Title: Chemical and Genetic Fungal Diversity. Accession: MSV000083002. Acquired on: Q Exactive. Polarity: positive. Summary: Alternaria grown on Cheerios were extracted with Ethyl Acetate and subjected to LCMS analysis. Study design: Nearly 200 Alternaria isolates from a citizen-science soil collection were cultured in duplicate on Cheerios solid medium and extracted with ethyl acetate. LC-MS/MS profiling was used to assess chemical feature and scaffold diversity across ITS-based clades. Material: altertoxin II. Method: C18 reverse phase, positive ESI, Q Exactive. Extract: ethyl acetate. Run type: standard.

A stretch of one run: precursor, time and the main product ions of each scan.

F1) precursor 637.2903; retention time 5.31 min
212.9718: 471
230.9821: 549
270.0416: 397
274.0499: 562
288.0536: 477
313.0605: 1000
325.0608: 434
330.0756: 704
349.1461: 466
392.0672: 377
417.1594: 438
433.1540: 417
448.1278: 459
596.2517: 387

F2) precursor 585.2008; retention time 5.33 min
307.0136: 585
308.0170: 49
334.0745: 44
335.0086: 335
363.0763: 135
391.0711: 1000
392.0742: 128
409.0817: 85
432.0976: 211
446.1626: 43
585.2010: 466

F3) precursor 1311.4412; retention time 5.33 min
163.0239: 83
336.0036: 88
392.0660: 848
393.0687: 85
448.1285: 1000
449.1316: 118
667.2151: 554
668.2188: 95

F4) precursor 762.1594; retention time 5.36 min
392.0663: 364
419.1283: 84
447.1212: 107
448.1287: 341
449.1316: 75
521.0665: 128
537.0616: 62
539.0776: 154
565.0559: 356
674.1442: 243
675.1461: 65
698.1454: 69
716.1555: 1000
717.1576: 273

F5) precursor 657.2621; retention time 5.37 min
307.0137: 559
335.0086: 342
336.0049: 94
363.0758: 141
391.0712: 918
392.0684: 735
393.0723: 78
409.0810: 91
432.0971: 142
448.1290: 714
449.1319: 110
516.1691: 84
597.2383: 1000
598.2418: 200

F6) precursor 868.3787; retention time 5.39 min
254.9825: 44
336.0041: 97
390.0663: 74
392.0665: 862
393.0692: 133
405.0865: 70
406.0936: 82
448.1291: 1000
449.1321: 205
611.2535: 59
671.2753: 119

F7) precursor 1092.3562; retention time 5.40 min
336.0036: 157
345.0163: 65
374.0557: 46
392.0660: 938
393.0687: 96
448.1284: 1000
449.1314: 133

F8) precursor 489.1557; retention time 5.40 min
336.0038: 190
345.0164: 93
374.0557: 60
392.0663: 1000
393.0691: 125
448.1288: 832
449.1320: 147

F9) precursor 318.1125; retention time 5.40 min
123.0441: 69
163.1117: 41
254.0697: 125
272.0807: 1000
273.0841: 64
290.0912: 288
295.0965: 206

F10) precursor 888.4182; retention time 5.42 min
137.1326: 79
243.1384: 48
336.0038: 96
390.0715: 43
392.0664: 739
393.0694: 117
446.1336: 45
448.1290: 1000
449.1322: 172

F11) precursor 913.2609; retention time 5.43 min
336.0039: 157
345.0163: 66
374.0557: 41
392.0662: 989
393.0690: 102
447.1217: 79
448.1287: 1000
449.1319: 121
521.0667: 47
539.0771: 73
674.1442: 135
716.1552: 646
717.1578: 111

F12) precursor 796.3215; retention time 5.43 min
336.0039: 105
392.0664: 738
393.0692: 92
448.1289: 1000
449.1320: 154

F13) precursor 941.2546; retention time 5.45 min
336.0037: 136
345.0164: 51
392.0662: 858
393.0689: 95
448.1287: 1000
449.1318: 129

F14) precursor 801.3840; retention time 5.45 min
281.0581: 92
296.0940: 80
336.0040: 136
346.1099: 102
389.1645: 277
392.0663: 1000
393.0692: 138
407.1744: 514
448.1286: 912
449.1302: 156
466.1751: 87
586.2695: 175
604.2805: 387
605.2836: 91

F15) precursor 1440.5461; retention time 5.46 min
336.0038: 89
392.0662: 680
393.0691: 73
448.1288: 1000
449.1320: 113

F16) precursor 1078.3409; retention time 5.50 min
336.0041: 145
345.0168: 83
374.0558: 44
378.0507: 433
379.0534: 40
392.0664: 876
393.0689: 94
434.1133: 587
435.1160: 62
448.1289: 1000
449.1324: 117

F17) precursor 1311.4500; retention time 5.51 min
163.0240: 86
336.0036: 94
392.0662: 821
393.0689: 175
448.1287: 1000
449.1318: 259
667.2154: 542
668.2186: 212

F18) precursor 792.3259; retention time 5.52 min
307.0136: 130
335.0084: 83
336.0041: 117
345.0167: 42
391.0711: 247
392.0673: 917
393.0696: 99
448.1290: 1000
449.1319: 148
595.2225: 267
596.2256: 65
613.2325: 70

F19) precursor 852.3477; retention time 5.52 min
147.1169: 55
307.0138: 143
335.0089: 106
336.0047: 72
391.0711: 361
392.0682: 573
393.0706: 100
432.0970: 54
448.1291: 546
449.1328: 134
595.2227: 1000
596.2254: 211
655.2435: 518
656.2468: 118

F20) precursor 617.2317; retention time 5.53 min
388.0976: 107
390.0634: 1000
391.0685: 187
402.1129: 144
405.0869: 589
406.0930: 201
419.1756: 260
420.1790: 91
423.0974: 268
431.1395: 89
437.0766: 92
445.1545: 146
585.2020: 310
617.2275: 127

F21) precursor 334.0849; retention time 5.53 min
158.9739: 87
176.9846: 45
213.9797: 82
231.9904: 58
252.0310: 65
270.0424: 566
288.0529: 643
289.0557: 48
292.9862: 79
293.0582: 1000
293.9933: 104
294.0610: 86
311.0688: 234
334.0841: 361

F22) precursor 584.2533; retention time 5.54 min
236.0574: 54
254.0696: 112
272.0806: 938
273.0840: 50
290.0911: 248
295.0964: 128
390.1220: 238
408.1329: 210
430.1899: 1000
431.1459: 75
431.1944: 107
584.2531: 609

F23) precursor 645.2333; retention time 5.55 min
336.0040: 155
345.0168: 61
374.0555: 43
390.0641: 70
392.0665: 894
393.0692: 90
405.0866: 67
448.1290: 1000
449.1320: 123

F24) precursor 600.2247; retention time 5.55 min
270.0423: 78
281.0472: 152
288.0530: 88
307.0137: 62
374.0685: 84
376.0841: 151
378.0998: 174
391.0710: 98
406.0947: 1000
407.0977: 114
446.1625: 257
600.2253: 324

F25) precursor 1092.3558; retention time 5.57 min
336.0036: 148
345.0163: 64
374.0557: 42
392.0661: 890
393.0688: 88
448.1285: 1000
449.1315: 125

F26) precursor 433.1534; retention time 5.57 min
233.0848: 88
237.0800: 74
251.0956: 501
257.0333: 134
274.1118: 98
279.0905: 354
297.1009: 98
336.0042: 254
345.0168: 164
378.0508: 232
387.1477: 119
392.0665: 1000
393.0693: 137
433.1544: 379

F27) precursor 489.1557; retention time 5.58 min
336.0039: 198
345.0165: 91
374.0561: 58
392.0663: 1000
393.0692: 123
448.1289: 815
449.1320: 128

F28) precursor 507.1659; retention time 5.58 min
336.0038: 178
345.0166: 81
374.0559: 51
392.0664: 1000
393.0691: 108
448.1289: 969
449.1321: 132

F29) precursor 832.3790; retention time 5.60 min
336.0039: 127
345.0168: 48
347.1297: 53
365.1407: 334
366.1442: 42
383.1512: 78
392.0664: 945
393.0692: 116
406.1674: 78
438.1699: 107
448.1290: 1000
449.1320: 163

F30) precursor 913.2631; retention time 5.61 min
336.0040: 154
345.0165: 57
374.0560: 45
392.0664: 965
393.0692: 103
447.1221: 80
448.1289: 1000
449.1320: 124
521.0662: 48
539.0775: 67
674.1444: 143
698.1445: 43
716.1555: 671
717.1581: 133

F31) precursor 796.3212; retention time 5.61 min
336.0038: 87
392.0664: 700
393.0693: 88
448.1290: 1000
449.1320: 165

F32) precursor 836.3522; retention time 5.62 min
336.0034: 88
392.0663: 747
393.0689: 96
448.1289: 1000
449.1319: 154

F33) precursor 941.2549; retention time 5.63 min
336.0036: 132
345.0162: 48
392.0660: 840
393.0688: 89
448.1285: 1000
449.1317: 131

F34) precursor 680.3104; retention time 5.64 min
364.0715: 130
406.0933: 220
412.1570: 363
421.1416: 131
438.1447: 241
440.1890: 122
448.1294: 126
465.1318: 1000
466.1345: 135
608.2654: 150
609.2612: 892
610.2645: 220
637.2927: 287
680.3105: 468

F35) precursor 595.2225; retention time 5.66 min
147.1169: 43
307.0136: 534
308.0167: 39
334.0742: 38
335.0085: 308
363.0760: 131
391.0710: 650
392.0767: 149
398.1195: 57
409.0814: 55
432.0975: 121
455.1751: 39
566.2192: 46
595.2222: 1000

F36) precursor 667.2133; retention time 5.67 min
163.0240: 133
336.0038: 134
345.0162: 44
392.0663: 909
393.0690: 94
448.1289: 1000
449.1320: 132
667.2145: 140

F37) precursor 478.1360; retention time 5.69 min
288.0531: 78
336.0522: 125
365.0432: 246
390.0511: 308
392.0660: 108
394.0581: 611
395.0606: 77
407.0534: 1000
408.0549: 112
419.0895: 164
421.0693: 882
422.0754: 290
446.1148: 114
478.1396: 975

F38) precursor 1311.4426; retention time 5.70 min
163.0239: 89
336.0037: 96
392.0660: 882
393.0688: 90
448.1285: 1000
449.1315: 126
667.2151: 515
668.2183: 91

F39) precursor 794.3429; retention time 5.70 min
336.0037: 89
390.0711: 56
392.0663: 714
393.0690: 83
446.1336: 77
448.1288: 1000
449.1320: 148

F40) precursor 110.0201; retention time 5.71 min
67.0544: 53
77.9988: 92
82.0652: 47
87.0041: 1000
96.0093: 130
110.0201: 163

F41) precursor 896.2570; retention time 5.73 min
336.0040: 143
345.0170: 52
392.0667: 860
393.0696: 124
448.1292: 1000
449.1325: 177

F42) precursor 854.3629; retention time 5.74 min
307.0136: 68
335.0089: 46
336.0044: 80
391.0711: 152
392.0676: 661
393.0698: 84
448.1293: 732
449.1323: 110
597.2388: 182
598.2407: 49
628.2570: 50
657.2593: 1000
658.2626: 194

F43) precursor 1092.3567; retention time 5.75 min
336.0037: 156
345.0163: 64
374.0557: 44
392.0661: 880
393.0688: 97
448.1285: 1000
449.1315: 143

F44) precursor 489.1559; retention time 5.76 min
336.0040: 200
345.0167: 86
374.0560: 51
392.0665: 1000
393.0693: 117
448.1291: 868
449.1321: 123

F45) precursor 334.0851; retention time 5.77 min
158.9740: 78
213.9799: 56
252.0310: 61
270.0425: 567
271.0450: 44
288.0530: 631
289.0561: 52
292.9887: 55
293.0583: 1000
293.9935: 76
294.0611: 103
311.0690: 230
334.0838: 416

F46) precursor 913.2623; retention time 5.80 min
336.0040: 143
345.0165: 56
374.0558: 41
392.0664: 911
393.0692: 108
419.1750: 85
447.1217: 71
448.1289: 1000
449.1321: 141
539.0773: 69
674.1441: 138
716.1555: 700
717.1584: 141

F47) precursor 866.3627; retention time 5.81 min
336.0041: 77
392.0663: 695
393.0690: 80
448.1289: 1000
449.1320: 143

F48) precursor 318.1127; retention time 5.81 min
123.0441: 88
236.0584: 40
254.0696: 106
272.0807: 1000
273.0840: 65
277.0854: 64
290.0912: 287
295.0965: 271
318.1126: 62

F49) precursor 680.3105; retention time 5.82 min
364.0721: 134
412.1570: 384
421.1414: 133
438.1442: 233
440.1887: 124
442.2045: 103
448.1280: 128
465.1319: 1000
466.1353: 135
483.2067: 104
609.2615: 947
610.2646: 189
637.2928: 292
680.3110: 471

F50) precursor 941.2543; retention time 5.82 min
336.0039: 134
345.0166: 46
392.0664: 843
393.0692: 99
448.1290: 1000
449.1322: 126

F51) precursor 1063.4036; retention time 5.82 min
392.0663: 177
419.1754: 1000
420.1787: 124
448.1287: 209

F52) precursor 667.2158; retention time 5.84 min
163.0241: 130
336.0040: 132
345.0169: 48
392.0665: 873
393.0694: 102
448.1291: 1000
449.1324: 141
667.2145: 130

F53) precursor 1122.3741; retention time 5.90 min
336.0040: 129
345.0165: 46
392.0664: 766
393.0692: 83
407.0536: 64
421.0687: 61
448.1290: 1000
449.1322: 127
478.1400: 114

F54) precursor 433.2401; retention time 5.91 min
278.9823: 58
293.9934: 48
334.9953: 49
336.0041: 247
345.0167: 150
350.0561: 53
359.2005: 59
374.0556: 62
387.2319: 44
392.0664: 1000
393.0692: 159

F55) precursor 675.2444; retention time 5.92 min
336.0043: 127
365.0442: 89
390.0504: 260
392.0664: 735
393.0705: 92
394.0586: 202
407.0533: 475
421.0690: 423
422.0749: 111
446.1134: 259
448.1292: 967
449.1320: 127
478.1398: 1000
479.1424: 128

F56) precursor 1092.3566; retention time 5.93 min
336.0037: 135
345.0164: 53
392.0662: 837
393.0690: 88
448.1287: 1000
449.1317: 130

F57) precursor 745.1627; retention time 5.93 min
336.0042: 141
345.0160: 40
392.0664: 856
393.0696: 124
448.1291: 1000
449.1322: 164

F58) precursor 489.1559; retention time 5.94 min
336.0038: 206
345.0165: 87
374.0558: 53
392.0663: 1000
393.0692: 128
448.1289: 872
449.1320: 136

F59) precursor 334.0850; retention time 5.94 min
158.9739: 83
176.9844: 42
252.0309: 63
270.0424: 560
288.0529: 661
289.0561: 48
293.0583: 1000
293.9931: 44
294.0612: 90
311.0688: 244
334.0835: 440

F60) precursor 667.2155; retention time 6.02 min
163.0239: 119
207.0653: 97
265.1071: 95
336.0039: 134
392.0663: 843
393.0700: 90
398.1409: 60
448.1288: 1000
449.1322: 144
451.1164: 165
595.2468: 159
596.2495: 73
623.2766: 49
667.2057: 249

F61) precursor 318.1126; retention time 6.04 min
254.0695: 110
272.0806: 1000
273.0840: 66
277.0852: 67
290.0911: 301
295.0963: 312
313.1071: 42
318.1129: 72

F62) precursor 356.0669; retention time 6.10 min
212.9715: 124
226.9510: 194
230.9831: 66
235.9875: 122
240.9666: 194
253.9984: 855
255.0012: 64
272.0091: 543
273.0111: 43
295.0255: 99
328.0715: 1000
329.0742: 106

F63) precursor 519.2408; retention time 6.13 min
211.1233: 16
212.1303: 11
251.0179: 24
252.0214: 18
253.0157: 181
254.0219: 19
278.0230: 42
279.0304: 13
293.0470: 28
349.1097: 12
420.1356: 16
421.1306: 103
422.1338: 14
519.2404: 1000

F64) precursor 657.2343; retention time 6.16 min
336.0038: 117
345.0168: 42
392.0664: 883
393.0688: 94
448.1290: 1000
449.1320: 119
460.1288: 65
657.2344: 57

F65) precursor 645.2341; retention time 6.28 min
70.0652: 68
336.0044: 141
345.0171: 64
392.0662: 900
393.0696: 105
448.1289: 1000
449.1320: 133

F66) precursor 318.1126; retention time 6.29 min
254.0698: 110
272.0807: 1000
273.0840: 74
277.0854: 65
290.0912: 312
295.0964: 301
313.1072: 41
318.1130: 66

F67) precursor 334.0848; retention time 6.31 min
158.9739: 86
176.9845: 42
252.0303: 53
270.0422: 571
271.0451: 42
288.0528: 691
289.0558: 45
293.0581: 1000
294.0609: 95
311.0687: 270
334.0842: 422

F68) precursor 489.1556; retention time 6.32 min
336.0037: 186
345.0166: 92
350.0563: 42
374.0549: 52
391.0580: 42
392.0663: 1000
393.0692: 120
448.1289: 808
449.1320: 117

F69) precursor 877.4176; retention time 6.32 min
364.0717: 187
392.0660: 495
412.1572: 203
421.1451: 128
438.1446: 545
448.1285: 710
465.1319: 686
483.2070: 202
609.2613: 752
610.2656: 194
637.2932: 200
662.3016: 359
680.3107: 1000
681.3151: 242

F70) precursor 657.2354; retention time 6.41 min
336.0040: 119
345.0163: 41
392.0663: 849
393.0692: 80
448.1290: 1000
449.1323: 124
460.1294: 66
657.2297: 51

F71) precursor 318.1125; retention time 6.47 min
254.0696: 104
272.0807: 1000
273.0840: 53
277.0854: 65
290.0912: 313
295.0964: 322
313.1069: 47
318.1130: 71

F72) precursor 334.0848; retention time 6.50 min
158.9742: 71
252.0312: 65
270.0424: 519
271.0452: 40
288.0530: 674
289.0562: 47
293.0583: 1000
294.0610: 91
311.0690: 280
334.0846: 441

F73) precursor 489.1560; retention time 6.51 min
336.0040: 178
345.0164: 88
374.0551: 47
391.0572: 49
392.0664: 1000
393.0694: 99
448.1290: 780
449.1323: 108
489.1549: 47

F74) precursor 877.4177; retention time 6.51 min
364.0715: 198
392.0661: 510
412.1571: 251
438.1441: 551
448.1285: 693
465.1323: 698
483.2067: 210
607.2469: 166
609.2611: 771
610.2643: 173
637.2922: 192
662.3023: 382
680.3108: 1000
681.3128: 292

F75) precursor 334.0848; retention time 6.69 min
158.9738: 77
176.9846: 44
252.0301: 67
270.0423: 556
271.0449: 42
288.0528: 645
289.0556: 53
293.0583: 1000
294.0611: 111
311.0689: 271
334.0845: 477

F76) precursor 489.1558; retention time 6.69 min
336.0039: 189
345.0162: 78
374.0559: 51
391.0587: 48
392.0663: 1000
393.0694: 115
448.1291: 771
449.1325: 113
489.1536: 51

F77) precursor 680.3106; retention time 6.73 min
288.0526: 101
336.0764: 102
364.0715: 135
412.1568: 396
421.1415: 145
438.1443: 220
440.1888: 125
442.2043: 102
465.1317: 1000
466.1345: 122
609.2612: 926
610.2642: 196
637.2928: 281
680.3104: 415

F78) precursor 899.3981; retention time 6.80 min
364.0719: 92
412.1567: 334
421.1422: 104
438.1440: 198
440.1893: 97
448.1275: 83
465.1316: 758
466.1353: 105
609.2610: 1000
610.2642: 215
637.2928: 284
680.3104: 889
681.3130: 244
899.3925: 170

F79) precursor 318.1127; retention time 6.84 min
236.0580: 42
254.0697: 105
272.0807: 1000
273.0844: 62
277.0856: 62
290.0913: 289
295.0965: 350
313.1068: 45
318.1125: 83

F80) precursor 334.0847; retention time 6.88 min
158.9738: 68
252.0303: 65
270.0422: 522
271.0449: 46
287.0563: 44
288.0528: 659
289.0560: 58
293.0582: 1000
294.0609: 92
311.0688: 276
334.0842: 496

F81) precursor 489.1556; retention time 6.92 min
336.0040: 187
345.0166: 96
374.0558: 57
391.0570: 44
392.0663: 1000
393.0686: 119
448.1288: 795
449.1326: 117
465.1314: 41
489.1544: 52

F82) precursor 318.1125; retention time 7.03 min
254.0694: 101
272.0806: 1000
273.0840: 72
277.0857: 71
290.0911: 336
295.0963: 382
313.1071: 53
318.1125: 105

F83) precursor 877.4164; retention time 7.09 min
364.0719: 188
392.0664: 519
412.1570: 252
421.1415: 126
438.1447: 516
448.1289: 686
465.1321: 697
483.2075: 208
609.2613: 711
610.2648: 159
637.2936: 167
662.3018: 396
680.3111: 1000
681.3148: 182

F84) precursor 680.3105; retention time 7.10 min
364.0715: 133
412.1567: 387
421.1418: 137
438.1443: 246
440.1895: 119
447.1189: 104
448.1277: 114
465.1318: 1000
466.1345: 139
483.2068: 104
609.2612: 996
610.2643: 200
637.2928: 296
680.3107: 452

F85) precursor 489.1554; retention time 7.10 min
336.0038: 190
345.0161: 89
374.0566: 44
391.0582: 45
392.0665: 1000
393.0693: 109
448.1291: 776
449.1316: 124
465.1320: 55
489.1539: 46

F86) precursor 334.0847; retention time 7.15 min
158.9739: 73
176.9843: 46
252.0311: 53
270.0423: 573
271.0455: 48
287.0555: 59
288.0529: 693
289.0551: 58
293.0583: 1000
294.0610: 100
311.0688: 281
334.0846: 526

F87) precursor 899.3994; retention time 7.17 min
364.0712: 96
412.1570: 325
421.1421: 98
438.1446: 195
440.1893: 104
465.1318: 827
466.1349: 123
483.2077: 87
609.2614: 1000
610.2642: 226
637.2927: 289
680.3107: 988
681.3132: 282
899.3935: 199

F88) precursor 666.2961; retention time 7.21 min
184.0733: 140
398.1411: 314
407.1254: 121
412.1577: 110
424.1285: 224
426.1740: 93
433.1025: 90
451.1161: 975
452.1192: 114
595.2463: 1000
596.2501: 200
623.2774: 309
648.2825: 96
666.2983: 484

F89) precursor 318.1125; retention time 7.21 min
121.0649: 43
254.0694: 110
272.0807: 1000
273.0840: 66
277.0854: 74
290.0913: 329
295.0965: 364
313.1081: 43
318.1123: 97

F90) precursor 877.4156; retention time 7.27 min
364.0720: 188
392.0661: 473
412.1567: 219
438.1447: 566
448.1288: 605
465.1319: 698
483.2075: 174
607.2463: 157
609.2617: 660
610.2640: 179
637.2936: 177
662.3005: 415
680.3110: 1000
681.3137: 227

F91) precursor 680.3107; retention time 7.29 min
288.0529: 107
364.0714: 130
412.1570: 408
421.1418: 153
438.1441: 240
440.1893: 124
442.2039: 107
447.1189: 114
465.1318: 977
466.1346: 130
609.2613: 1000
610.2643: 192
637.2930: 290
680.3105: 448
